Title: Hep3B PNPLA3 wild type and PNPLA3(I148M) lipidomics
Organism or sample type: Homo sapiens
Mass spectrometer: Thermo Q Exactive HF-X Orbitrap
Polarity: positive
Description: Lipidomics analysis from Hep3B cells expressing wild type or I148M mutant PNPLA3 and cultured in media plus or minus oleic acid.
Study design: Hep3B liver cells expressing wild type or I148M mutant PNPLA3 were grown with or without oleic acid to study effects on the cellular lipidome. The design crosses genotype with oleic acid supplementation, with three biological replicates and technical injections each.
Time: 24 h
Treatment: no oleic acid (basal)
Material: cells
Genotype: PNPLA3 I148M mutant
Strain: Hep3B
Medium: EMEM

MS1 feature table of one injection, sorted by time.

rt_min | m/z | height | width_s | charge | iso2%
14.31 | 299.258 | 1.2e6 | 5 | - | -
14.31 | 1198.088 | 1.1e6 | 3 | - | -
14.31 | 681.580 | 8.3e5 | 7 | - | -
14.31 | 1425.163 | 8.1e5 | 6 | - | -
14.31 | 764.637 | 6.6e5 | 9 | - | -
14.33 | 865.651 | 6.2e6 | 45 | 1 | -
14.33 | 605.583 | 4.3e6 | 7 | 1 | -
14.33 | 570.546 | 1.6e6 | 6 | 1 | -
14.33 | 1372.131 | 1.3e6 | 4 | 1 | -
14.33 | 844.580 | 1.2e6 | 5 | - | -
14.33 | 302.794 | 6.0e5 | 10 | - | -
14.34 | 1551.213 | 2.9e6 | 12 | - | -
14.34 | 800.554 | 2.1e6 | 7 | 1 | -
14.34 | 662.571 | 1.7e6 | 8 | 1 | -
14.34 | 1586.206 | 1.3e6 | 12 | - | -
14.34 | 1610.202 | 1.1e6 | 8 | 1 | 67
14.34 | 938.676 | 1.0e6 | 7 | - | -
14.34 | 788.209 | 9.7e5 | 14 | - | -
14.34 | 853.588 | 8.9e5 | 12 | - | -
14.34 | 778.615 | 8.3e5 | 6 | - | -
14.34 | 806.638 | 6.6e5 | 13 | - | -
14.36 | 756.635 | 3.7e6 | 7 | 1 | -
14.36 | 814.704 | 1.8e6 | 5 | - | -
14.36 | 579.534 | 1.5e6 | 6 | - | -
14.36 | 738.622 | 1.3e6 | 5 | - | -
14.36 | 788.775 | 1.1e6 | 14 | - | -
14.36 | 1588.209 | 8.3e5 | 5 | - | -
14.36 | 603.495 | 7.0e5 | 7 | - | -
14.36 | 1584.190 | 6.7e5 | 16 | - | -
14.36 | 527.435 | 6.5e5 | 43 | - | -
14.37 | 788.682 | 6.6e6 | 10 | 1 | -
14.37 | 788.701 | 5.4e6 | 26 | 1 | -
14.37 | 1602.240 | 2.8e6 | 15 | 1 | 67
14.37 | 814.720 | 2.4e6 | 9 | - | -
14.37 | 1546.172 | 9.0e5 | 15 | - | -
14.37 | 1524.191 | 7.4e5 | 6 | 1 | -
14.39 | 1550.210 | 3.3e6 | 15 | - | -
14.39 | 1552.216 | 1.9e6 | 15 | 1 | -
14.39 | 852.587 | 1.8e6 | 11 | - | -
14.39 | 768.796 | 1.2e6 | 9 | - | -
14.39 | 789.023 | 1.0e6 | 9 | - | -
14.39 | 789.729 | 1.0e6 | 8 | - | -
14.39 | 598.540 | 8.5e5 | 7 | - | -
14.39 | 764.566 | 7.3e5 | 16 | - | -
14.39 | 203.654 | 6.9e5 | 16 | - | -
14.40 | 833.651 | 5.6e6 | 27 | 1 | 15
14.40 | 631.565 | 5.3e6 | 10 | 1 | -
14.40 | 1576.226 | 4.6e6 | 21 | 1 | 51
14.40 | 794.567 | 3.2e6 | 10 | 1 | -
14.40 | 1587.212 | 1.7e6 | 6 | - | -
14.40 | 821.473 | 1.2e6 | 18 | - | -
14.40 | 807.874 | 1.2e6 | 13 | - | -
14.40 | 756.480 | 1.1e6 | 17 | - | -
14.40 | 1544.158 | 9.0e5 | 3 | - | -
14.40 | 813.116 | 6.9e5 | 19 | - | -
14.42 | 1518.145 | 2.5e6 | 9 | 1 | 54
14.42 | 800.107 | 1.4e6 | 8 | - | -
14.42 | 1391.105 | 6.8e5 | 4 | - | -
14.42 | 1572.195 | 6.5e5 | 8 | - | -
14.43 | 1560.193 | 4.2e6 | 14 | 1 | 58
14.43 | 782.179 | 3.1e6 | 16 | - | -
14.43 | 795.131 | 2.9e6 | 21 | - | -
14.43 | 783.171 | 1.6e6 | 13 | - | -
14.43 | 1579.231 | 1.3e6 | 20 | - | -
14.43 | 203.659 | 6.5e5 | 15 | - | -
14.43 | 822.486 | 6.2e5 | 11 | - | -
14.45 | 1508.162 | 2.7e6 | 12 | 1 | 46
14.45 | 788.505 | 1.7e6 | 9 | - | -
14.45 | 814.561 | 1.5e6 | 5 | - | -
14.45 | 214.343 | 1.5e6 | 17 | - | -
14.45 | 741.631 | 7.1e5 | 7 | - | -
14.46 | 788.530 | 4.1e6 | 5 | 1 | 24
14.46 | 789.550 | 1.9e6 | 15 | - | -
14.46 | 748.535 | 8.0e5 | 9 | - | -
14.46 | 302.791 | 7.7e5 | 13 | - | -
14.46 | 784.521 | 7.1e5 | 4 | - | -
14.48 | 214.339 | 1.9e6 | 23 | - | -
14.48 | 1514.114 | 9.7e5 | 7 | 1 | -
14.48 | 784.623 | 7.4e5 | 6 | - | -
14.49 | 808.666 | 3.2e6 | 7 | 1 | -
14.49 | 1556.161 | 1.5e6 | 11 | 1 | -
14.49 | 752.569 | 1.5e6 | 8 | - | -
14.49 | 740.640 | 1.4e6 | 8 | - | -
14.49 | 796.146 | 1.4e6 | 18 | - | -
14.49 | 1568.167 | 1.1e6 | 18 | 1 | -
14.49 | 872.567 | 8.3e5 | 19 | - | -
14.51 | 792.628 | 3.1e6 | 27 | - | -
14.51 | 659.597 | 9.6e5 | 7 | - | -
14.51 | 830.648 | 8.5e5 | 6 | - | -
14.51 | 830.522 | 7.5e5 | 8 | - | -
14.52 | 1610.210 | 8.6e5 | 8 | 1 | -
14.54 | 1337.867 | 4.9e6 | 7 | 1 | 43
14.54 | 1354.893 | 2.7e6 | 8 | 1 | 40
14.54 | 778.576 | 2.4e6 | 9 | 1 | -
14.54 | 1359.848 | 2.4e6 | 6 | 1 | 38
14.54 | 788.751 | 1.2e6 | 11 | - | -
14.55 | 762.682 | 1.1e6 | 9 | - | -
14.55 | 789.729 | 1.1e6 | 7 | - | -
14.55 | 789.032 | 8.8e5 | 8 | - | -
14.57 | 681.581 | 8.5e5 | 7 | - | -
14.57 | 1599.203 | 6.2e5 | 7 | - | -
14.58 | 892.606 | 1.7e6 | 11 | 1 | -
14.58 | 878.586 | 1.7e6 | 13 | - | -
14.58 | 811.101 | 1.4e6 | 8 | - | -
14.58 | 1172.761 | 9.8e5 | 4 | 1 | -
14.58 | 946.572 | 7.3e5 | 21 | 1 | -
14.58 | 852.647 | 6.7e5 | 6 | - | -
14.60 | 858.669 | 8.6e5 | 37 | - | -
14.60 | 859.251 | 7.7e5 | 11 | - | -
14.60 | 824.108 | 7.3e5 | 5 | - | -
14.60 | 806.638 | 6.3e5 | 17 | - | -
14.60 | 853.588 | 6.1e5 | 9 | - | -
14.60 | 809.586 | 5.8e5 | 27 | - | -
14.61 | 788.530 | 3.4e6 | 11 | - | -
14.63 | 848.616 | 3.7e6 | 8 | 1 | 27
14.63 | 832.654 | 2.4e6 | 36 | - | -
14.63 | 644.597 | 9.0e5 | 6 | - | -
14.64 | 626.586 | 6.4e5 | 6 | - | -
14.66 | 753.613 | 8.7e5 | 43 | - | -
14.66 | 736.576 | 7.6e5 | 20 | - | -
14.66 | 860.251 | 7.1e5 | 11 | - | -
14.67 | 565.566 | 6.8e6 | 20 | 1 | 10
14.67 | 782.179 | 1.7e6 | 4 | - | -
14.67 | 527.434 | 9.1e5 | 11 | - | -
14.69 | 766.574 | 8.1e5 | 7 | - | -
14.69 | 886.629 | 6.3e5 | 13 | - | -
14.69 | 789.018 | 6.0e5 | 5 | - | -
14.70 | 891.666 | 1.0e6 | 20 | - | -
14.70 | 662.572 | 1.0e6 | 12 | 1 | -
14.70 | 764.638 | 5.9e5 | 7 | 1 | -
14.72 | 782.652 | 2.1e6 | 7 | 1 | -
14.72 | 804.634 | 1.7e6 | 8 | 1 | -
14.72 | 655.565 | 9.3e5 | 8 | 1 | -
14.72 | 758.222 | 6.5e5 | 30 | - | -
14.72 | 894.617 | 5.9e5 | 17 | 1 | -
14.73 | 214.342 | 7.7e5 | 12 | - | -
14.74 | 1311.852 | 2.7e6 | 6 | 1 | 29
14.74 | 1328.878 | 1.3e6 | 8 | 1 | 36
14.74 | 1333.833 | 1.2e6 | 6 | 1 | 48
14.76 | 807.635 | 4.4e6 | 14 | 1 | 15
14.78 | 667.527 | 7.5e5 | 10 | 1 | -
14.78 | 707.541 | 6.1e5 | 22 | 1 | -
14.79 | 844.607 | 2.8e6 | 30 | 1 | 20
14.79 | 988.730 | 1.8e6 | 9 | 1 | 18
14.79 | 1251.830 | 7.3e5 | 5 | 1 | 34
14.79 | 580.566 | 5.9e5 | 6 | - | -
14.81 | 788.684 | 9.1e5 | 5 | - | -
14.82 | 734.606 | 7.8e5 | 27 | - | -
14.82 | 756.551 | 5.8e5 | 31 | - | -
14.83 | 1307.856 | 7.7e5 | 7 | 1 | 28
14.83 | 602.548 | 6.5e5 | 10 | 1 | -
14.85 | 659.513 | 6.2e5 | 33 | - | -
14.87 | 686.573 | 4.0e6 | 5 | 1 | -
14.87 | 691.527 | 3.1e6 | 6 | 1 | -
14.87 | 707.498 | 1.7e6 | 7 | 1 | -
14.87 | 1028.918 | 9.4e5 | 23 | - | -
14.87 | 708.609 | 8.3e5 | 23 | - | -
14.87 | 341.305 | 6.7e5 | 6 | - | -
14.88 | 246.101 | 1.2e6 | 308 | - | -
14.93 | 745.656 | 4.1e6 | 23 | 1 | -
14.93 | 729.661 | 2.3e6 | 21 | - | -
14.93 | 860.615 | 8.6e5 | 18 | 1 | -
14.93 | 271.151 | 7.1e5 | 20 | - | -
14.94 | 776.616 | 5.3e6 | 25 | 1 | 14
14.94 | 707.605 | 1.6e6 | 24 | - | -
14.94 | 831.694 | 1.5e6 | 16 | 1 | 26
14.94 | 1027.913 | 1.0e6 | 24 | - | -
14.94 | 654.579 | 8.6e5 | 7 | 1 | -
14.94 | 868.606 | 8.4e5 | 15 | - | -
14.94 | 1116.777 | 7.0e5 | 7 | 1 | -
14.94 | 780.591 | 6.8e5 | 7 | - | -
14.96 | 1151.814 | 2.8e6 | 7 | 1 | 27
14.96 | 1156.770 | 2.4e6 | 6 | 1 | 21
14.96 | 632.597 | 8.2e5 | 8 | 1 | -
14.96 | 630.618 | 7.5e5 | 6 | 1 | -
14.96 | 614.587 | 6.4e5 | 6 | 1 | -
14.96 | 760.619 | 6.0e5 | 22 | - | -
14.97 | 688.587 | 6.6e6 | 7 | 1 | 11
14.97 | 723.601 | 3.7e6 | 32 | 1 | -
14.97 | 709.517 | 2.3e6 | 7 | 1 | 17
14.97 | 1005.856 | 1.0e6 | 33 | 1 | -
14.97 | 725.687 | 7.2e5 | 22 | - | -
14.99 | 693.543 | 5.6e6 | 7 | 1 | 13
14.99 | 671.561 | 1.2e6 | 7 | 1 | -
15.00 | 761.652 | 3.7e6 | 17 | 1 | 11
15.02 | 818.647 | 1.1e6 | 6 | 1 | -
15.02 | 730.662 | 7.3e5 | 29 | - | -
15.03 | 822.636 | 2.9e6 | 23 | 1 | 17
15.03 | 735.532 | 1.6e6 | 5 | 1 | 15
15.03 | 796.665 | 1.6e6 | 7 | 1 | 19
15.05 | 714.603 | 4.4e6 | 8 | 1 | 13
15.05 | 719.559 | 3.8e6 | 5 | 1 | 14
15.05 | 821.651 | 2.6e6 | 9 | - | -
15.05 | 794.567 | 2.3e6 | 7 | 1 | -
15.05 | 631.566 | 1.9e6 | 8 | 1 | 19
15.05 | 828.692 | 1.2e6 | 8 | - | -
15.06 | 1484.919 | 1.8e6 | 7 | 1 | 39
15.06 | 697.577 | 6.3e5 | 8 | 1 | -
15.09 | 818.590 | 2.7e6 | 21 | 1 | -
15.09 | 1337.868 | 1.5e6 | 6 | 1 | 49
